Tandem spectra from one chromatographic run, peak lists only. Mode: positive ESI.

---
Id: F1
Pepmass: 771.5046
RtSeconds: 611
mz: [87.043,115.074,117.090,157.103,175.132,184.071,185.074,186.122,200.119,389.247,447.287,629.545,769.521,771.505]
intensity: [29,32,26,13,21,343,13,12,14,17,19,13,15,999]

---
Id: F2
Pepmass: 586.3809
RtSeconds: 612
mz: [175.130,233.173,306.270,309.276,310.277,475.993,558.011,586.379]
intensity: [25,25,37,92,22,26,109,999]

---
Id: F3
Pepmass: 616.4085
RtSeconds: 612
mz: [309.275,373.962,393.963,413.976,415.965,455.984,475.986,477.982,540.000,558.007,613.475,614.394,614.734,616.409]
intensity: [62,37,47,40,49,57,42,79,215,89,40,77,93,999]

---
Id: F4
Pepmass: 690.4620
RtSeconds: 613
mz: [101.058,115.075,157.120,309.275,310.281,597.482,669.439,687.446,687.964,688.110,688.446,688.782,688.949,690.461]
intensity: [11,17,36,45,11,30,13,18,14,45,56,14,14,999]

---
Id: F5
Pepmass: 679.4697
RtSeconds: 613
mz: [99.080,115.074,117.091,157.120,175.130,215.163,309.274,353.222,371.234,429.279,675.941,676.445,676.947,677.437]
intensity: [237,258,382,999,124,181,449,118,244,238,170,423,238,258]

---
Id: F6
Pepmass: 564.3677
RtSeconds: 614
mz: [282.278,309.272,310.306,561.029,561.361,561.703,564.366]
intensity: [42,75,63,66,74,29,999]

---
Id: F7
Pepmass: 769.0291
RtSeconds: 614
mz: [87.043,115.074,117.089,175.132,184.072,748.501,749.005,766.158,766.496,766.830,767.004,767.160,767.502,769.026]
intensity: [107,140,145,92,999,131,92,371,578,279,233,146,252,84]

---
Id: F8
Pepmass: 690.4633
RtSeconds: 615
mz: [99.079,115.074,117.091,157.121,175.129,215.162,309.275,429.277,487.324,687.462,688.118,688.451,688.955,690.464]
intensity: [15,9,10,47,9,9,29,10,10,16,11,43,20,999]

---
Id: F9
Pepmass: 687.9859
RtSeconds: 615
mz: [99.079,117.089,157.122,175.130,233.173,309.275,310.280,313.268,323.293,371.238,467.369,684.460,684.960,685.466]
intensity: [200,373,999,226,201,529,194,239,203,194,187,210,431,300]

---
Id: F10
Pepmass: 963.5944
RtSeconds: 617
mz: [337.272,338.274,339.281,600.502,618.514,683.359,684.359,961.634,963.595]
intensity: [31,20,5,11,14,47,15,9,999]

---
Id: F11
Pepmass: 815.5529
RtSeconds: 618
mz: [117.090,157.104,175.131,184.072,186.123,233.173,389.250,447.293,505.333,563.371,679.451,813.530,814.050,815.552]
intensity: [36,19,31,232,20,17,17,20,20,14,14,19,17,999]

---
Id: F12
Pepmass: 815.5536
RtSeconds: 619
mz: [115.074,117.091,175.131,184.073,186.124,233.175,389.249,447.291,505.331,563.372,621.415,813.522,814.049,815.554]
intensity: [15,37,24,244,18,17,19,20,22,15,15,45,25,999]

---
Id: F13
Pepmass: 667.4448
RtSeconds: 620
mz: [117.092,157.125,233.174,309.276,339.281,389.250,622.027,663.779,664.103,664.430,664.772,664.938,665.439,667.444]
intensity: [72,54,67,133,39,34,39,60,88,96,45,57,79,999]

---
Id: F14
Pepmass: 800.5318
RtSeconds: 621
mz: [115.075,117.091,157.103,175.133,184.072,186.122,233.173,389.250,447.294,505.331,679.457,795.543,798.551,800.532]
intensity: [45,83,25,72,429,28,33,32,35,33,29,27,47,999]

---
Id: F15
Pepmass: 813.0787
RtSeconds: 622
mz: [115.075,117.091,146.981,157.123,175.132,184.073,185.075,186.121,447.290,505.332,563.371,647.482,679.458,810.595]
intensity: [49,128,45,50,80,999,83,65,58,42,57,64,48,62]

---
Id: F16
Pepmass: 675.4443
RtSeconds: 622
mz: [101.059,117.092,157.120,175.133,233.173,335.220,371.238,672.102,672.437,672.770,673.104,673.497,673.774,675.443]
intensity: [80,67,83,89,71,165,69,71,147,147,126,999,70,838]

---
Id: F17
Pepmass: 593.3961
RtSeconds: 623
mz: [99.081,115.075,117.089,157.124,158.124,184.073,309.277,310.280,325.276,590.379,590.705,591.052,593.393]
intensity: [14,15,20,13,13,13,50,27,16,47,16,15,999]

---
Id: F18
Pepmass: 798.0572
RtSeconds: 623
mz: [87.043,115.076,117.090,157.119,175.133,184.073,185.074,200.118,417.241,475.285,794.536,795.536,796.037,796.531]
intensity: [70,77,106,75,69,999,68,49,47,52,62,221,132,112]

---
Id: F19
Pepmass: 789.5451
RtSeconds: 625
mz: [87.045,117.091,157.122,175.133,184.074,185.075,417.247,785.517,785.850,786.015,786.189,786.519,787.020,787.519]
intensity: [30,35,29,33,999,48,30,99,80,321,69,224,90,38]

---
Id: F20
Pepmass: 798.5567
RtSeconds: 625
mz: [87.044,115.075,117.091,157.121,175.134,184.074,655.494,719.490,719.989,795.183,795.535,796.034,796.531,798.562]
intensity: [102,75,75,115,86,999,67,109,115,76,191,115,88,93]

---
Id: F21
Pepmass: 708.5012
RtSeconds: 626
mz: [99.082,115.075,117.091,157.122,158.123,215.165,233.174,371.242,429.281,487.321,595.473,613.482,704.969,705.468]
intensity: [171,164,155,999,125,149,160,260,202,134,139,142,256,333]

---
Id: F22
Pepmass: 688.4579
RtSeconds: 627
mz: [115.075,117.092,227.199,233.186,309.281,310.286,547.474,548.474,634.437,685.460,686.113,686.451,686.950,688.456]
intensity: [42,39,33,25,145,26,160,111,28,54,31,82,51,999]

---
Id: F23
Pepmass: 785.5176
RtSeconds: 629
mz: [87.046,101.060,117.091,157.123,175.133,184.074,185.077,309.284,417.249,763.010,782.528,783.031,783.519,785.518]
intensity: [42,31,45,29,23,999,33,19,22,26,28,34,389,627]

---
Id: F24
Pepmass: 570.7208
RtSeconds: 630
mz: [117.087,174.073,309.277,380.248,389.255,445.279,505.335,545.371,570.719]
intensity: [25,18,28,16,23,20,17,18,999]

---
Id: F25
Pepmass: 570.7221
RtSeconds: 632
mz: [117.092,174.074,203.100,311.266,313.202,380.243,389.248,447.297,563.371,570.721]
intensity: [28,23,15,15,17,17,17,26,20,999]

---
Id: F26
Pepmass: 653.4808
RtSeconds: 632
mz: [117.094,309.283,317.212,318.216,337.277,371.242,373.241,374.243,622.426,650.451,650.945,651.449,651.947,653.483]
intensity: [11,32,87,23,16,18,40,14,10,24,21,54,39,999]

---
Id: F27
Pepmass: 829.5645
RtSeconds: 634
mz: [87.046,115.077,117.091,157.106,175.136,186.127,233.177,389.255,447.298,505.342,679.467,827.071,827.582,829.565]
intensity: [29,35,60,26,41,22,29,32,31,24,23,21,32,999]

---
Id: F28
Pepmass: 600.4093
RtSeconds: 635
mz: [117.093,133.086,233.175,309.283,310.284,317.218,558.024,579.386,597.455,598.460,598.654,598.729,600.408]
intensity: [29,10,17,111,20,13,12,11,83,44,10,19,999]

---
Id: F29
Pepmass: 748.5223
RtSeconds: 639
mz: [99.082,117.092,157.125,175.134,177.122,206.142,371.245,564.543,565.545,583.556,746.168,746.504,746.843,748.522]
intensity: [21,21,61,13,15,17,12,27,54,18,23,40,23,999]

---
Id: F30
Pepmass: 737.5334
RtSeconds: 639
mz: [99.082,115.078,117.093,157.124,175.137,215.167,233.176,371.247,429.291,637.492,734.001,734.502,735.005,735.472]
intensity: [271,150,169,999,168,256,134,172,152,227,657,421,165,184]

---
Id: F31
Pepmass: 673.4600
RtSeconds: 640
mz: [101.062,115.077,117.094,157.125,175.136,261.227,309.284,310.285,573.497,574.500,670.476,671.453,671.487,673.458]
intensity: [15,15,25,17,17,26,136,31,57,22,23,19,18,999]

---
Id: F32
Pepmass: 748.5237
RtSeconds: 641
mz: [117.093,157.125,282.283,300.297,564.546,565.549,566.552,582.552,583.558,746.170,746.509,746.845,747.017,748.524]
intensity: [33,69,40,25,85,150,33,25,50,84,105,65,29,999]

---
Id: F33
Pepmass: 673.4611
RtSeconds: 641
mz: [115.079,117.094,157.123,175.135,233.177,261.225,309.283,310.289,313.204,313.280,573.492,574.502,671.455,673.460]
intensity: [36,40,51,62,36,64,119,37,30,40,111,38,61,999]

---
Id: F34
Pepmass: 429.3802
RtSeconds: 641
mz: [137.099,149.099,151.076,163.115,165.094,166.098,167.071,175.114,177.094,189.130,191.109,205.127,219.140,429.381]
intensity: [54,139,97,162,999,106,124,88,187,65,187,174,167,178]

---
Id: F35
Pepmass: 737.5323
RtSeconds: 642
mz: [117.093,157.124,215.164,233.178,371.245,429.289,637.492,638.492,651.446,682.796,734.001,734.503,735.007,735.476]
intensity: [379,981,236,152,159,160,863,359,184,156,999,845,354,381]

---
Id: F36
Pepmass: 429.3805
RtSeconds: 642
mz: [109.104,135.085,137.098,149.097,151.081,163.112,165.094,166.096,167.072,177.094,191.110,201.131,205.127,429.381]
intensity: [61,61,98,132,106,143,999,115,259,178,216,64,179,216]

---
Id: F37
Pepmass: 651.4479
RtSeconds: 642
mz: [101.060,115.077,117.090,157.120,233.178,309.284,310.288,648.105,648.440,648.530,648.773,649.109,649.444,651.447]
intensity: [11,15,11,11,19,74,31,133,197,11,115,59,34,999]

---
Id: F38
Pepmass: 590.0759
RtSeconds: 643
mz: [115.079,117.094,243.215,261.227,313.279,314.287,335.265,447.300,573.496,586.414,586.915,587.417,587.911,590.074]
intensity: [16,25,25,41,71,21,55,25,19,28,128,73,26,999]

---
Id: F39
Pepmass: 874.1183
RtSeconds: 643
mz: [117.094,175.136,186.126,233.179,447.301,505.342,575.515,679.471,737.515,795.560,871.602,872.104,872.607,874.117]
intensity: [30,31,23,21,23,19,27,27,22,19,40,24,288,999]

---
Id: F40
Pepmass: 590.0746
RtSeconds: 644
mz: [109.104,117.094,243.216,261.227,313.281,314.284,335.262,389.256,573.508,586.411,586.922,587.418,587.917,590.075]
intensity: [20,22,20,87,117,35,63,29,21,27,91,55,21,999]

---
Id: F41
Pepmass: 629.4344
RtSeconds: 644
mz: [101.062,117.095,157.125,243.214,261.227,309.285,310.288,313.281,319.232,335.264,371.250,375.260,627.426,629.435]
intensity: [11,13,22,10,15,71,23,45,29,34,12,11,21,999]

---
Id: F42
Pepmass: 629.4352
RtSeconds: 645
mz: [117.092,149.137,157.122,175.136,261.227,309.284,313.279,314.281,319.233,335.265,375.258,627.429,627.661,629.434]
intensity: [39,25,22,34,39,95,100,28,118,66,146,32,22,999]

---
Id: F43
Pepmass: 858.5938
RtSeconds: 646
mz: [115.078,117.093,157.126,175.137,389.261,447.298,505.343,563.381,621.427,855.587,856.094,856.590,857.082,858.593]
intensity: [36,58,32,48,33,33,28,32,29,51,50,57,50,999]

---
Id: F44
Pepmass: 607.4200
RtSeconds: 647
mz: [115.079,175.136,233.179,277.223,309.283,310.290,371.244,589.484,604.081,604.409,604.745,605.081,605.427,607.421]
intensity: [11,23,12,14,74,28,14,15,99,94,57,36,41,999]

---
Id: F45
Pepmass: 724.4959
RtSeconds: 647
mz: [115.077,117.093,157.124,175.135,309.284,310.285,721.010,721.481,721.818,722.001,722.153,722.489,722.818,724.495]
intensity: [20,25,34,21,108,26,18,124,122,24,112,83,17,999]

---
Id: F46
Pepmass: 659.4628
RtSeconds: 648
mz: [115.076,117.093,283.268,309.283,319.229,375.256,655.505,656.505,657.095,657.195,657.378,657.514,657.695,659.462]
intensity: [18,27,23,40,33,28,71,999,17,28,15,678,28,518]

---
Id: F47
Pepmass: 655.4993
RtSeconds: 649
mz: [117.093,309.283,319.227,320.231,337.275,338.284,339.293,375.255,589.486,652.437,653.473,653.771,653.961,655.499]
intensity: [11,15,84,11,19,11,23,35,12,17,30,14,16,999]

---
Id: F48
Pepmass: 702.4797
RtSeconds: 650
mz: [99.081,115.079,117.093,157.125,158.129,175.135,309.284,310.286,698.999,699.493,700.006,700.494,700.799,702.479]
intensity: [10,20,33,28,13,26,102,21,38,26,12,12,10,999]

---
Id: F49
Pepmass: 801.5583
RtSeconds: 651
mz: [117.093,184.076,309.283,337.280,521.315,522.321,797.536,798.042,798.543,799.047,799.549,799.866,800.053,801.559]
intensity: [21,165,20,21,155,44,60,237,192,100,131,71,66,999]

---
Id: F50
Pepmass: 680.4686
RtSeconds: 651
mz: [115.078,117.092,157.124,175.137,309.285,310.287,677.117,677.453,677.789,678.122,678.456,678.794,678.966,680.466]
intensity: [13,16,20,13,90,18,14,74,65,46,48,13,12,999]

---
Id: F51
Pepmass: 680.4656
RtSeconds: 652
mz: [115.074,117.092,157.119,175.137,309.281,310.288,676.970,677.113,677.453,677.783,678.124,678.459,678.791,680.465]
intensity: [17,19,17,19,94,28,13,16,100,94,63,61,24,999]

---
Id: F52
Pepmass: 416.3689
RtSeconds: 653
mz: [122.075,138.068,149.095,150.069,151.077,152.081,163.075,164.081,173.103,177.093,191.108,192.115,205.124,416.370]
intensity: [29,19,22,197,999,182,27,23,20,45,182,59,31,252]

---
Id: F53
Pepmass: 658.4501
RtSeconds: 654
mz: [99.081,157.124,233.175,309.280,310.285,317.212,318.217,339.296,371.238,373.239,655.497,656.499,656.937,658.448]
intensity: [10,12,11,81,13,39,16,16,9,15,304,168,11,999]

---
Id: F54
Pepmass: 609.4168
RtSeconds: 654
mz: [117.090,175.135,277.218,313.202,313.276,331.212,389.255,447.291,496.330,554.367,589.487,606.438,607.409,609.416]
intensity: [18,17,45,19,37,14,20,19,15,15,27,13,19,999]

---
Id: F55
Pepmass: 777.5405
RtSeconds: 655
mz: [99.082,115.075,117.092,157.124,184.074,774.505,774.569,774.849,775.018,775.184,775.524,775.849,776.025,777.535]
intensity: [27,25,47,58,478,31,86,57,23,105,999,39,848,720]

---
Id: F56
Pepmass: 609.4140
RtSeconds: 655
mz: [117.093,151.111,233.177,277.216,309.280,313.274,351.227,389.254,438.293,447.294,467.312,505.335,563.376,609.413]
intensity: [23,11,12,32,15,21,12,27,13,22,12,16,14,999]

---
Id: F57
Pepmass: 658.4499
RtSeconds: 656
mz: [114.038,115.074,117.091,157.125,175.136,309.279,310.284,317.214,374.244,429.286,655.493,656.095,656.501,658.448]
intensity: [20,30,42,34,23,53,33,37,21,25,609,20,250,999]

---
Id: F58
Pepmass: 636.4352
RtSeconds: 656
mz: [157.122,277.220,309.284,310.281,337.275,339.289,340.298,601.518,633.423,633.507,633.754,634.091,634.427,636.435]
intensity: [11,12,79,17,13,23,11,15,49,19,43,36,31,999]

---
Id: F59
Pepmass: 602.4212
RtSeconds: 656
mz: [117.091,313.202,371.240,409.271,438.289,447.293,496.336,599.398,599.469,599.734,600.069,600.402,600.473,602.419]
intensity: [197,155,126,120,122,177,149,999,178,981,655,303,145,260]

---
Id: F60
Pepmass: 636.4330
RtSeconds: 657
mz: [157.125,277.217,309.278,310.286,339.291,633.088,633.417,633.506,633.755,634.091,634.421,634.510,634.758,636.432]
intensity: [18,16,59,18,27,16,65,29,54,45,27,22,15,999]

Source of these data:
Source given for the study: food metagenome
Instrument: maXis
Study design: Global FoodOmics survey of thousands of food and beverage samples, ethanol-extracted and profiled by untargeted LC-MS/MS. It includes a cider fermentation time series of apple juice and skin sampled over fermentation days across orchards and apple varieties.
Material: food
Extract: ethanol-water
Method: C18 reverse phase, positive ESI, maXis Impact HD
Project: GFOP - Food - Plate1-26;28
Tags: Food, Global FoodOmics, GFOP, Beverage
MassIVE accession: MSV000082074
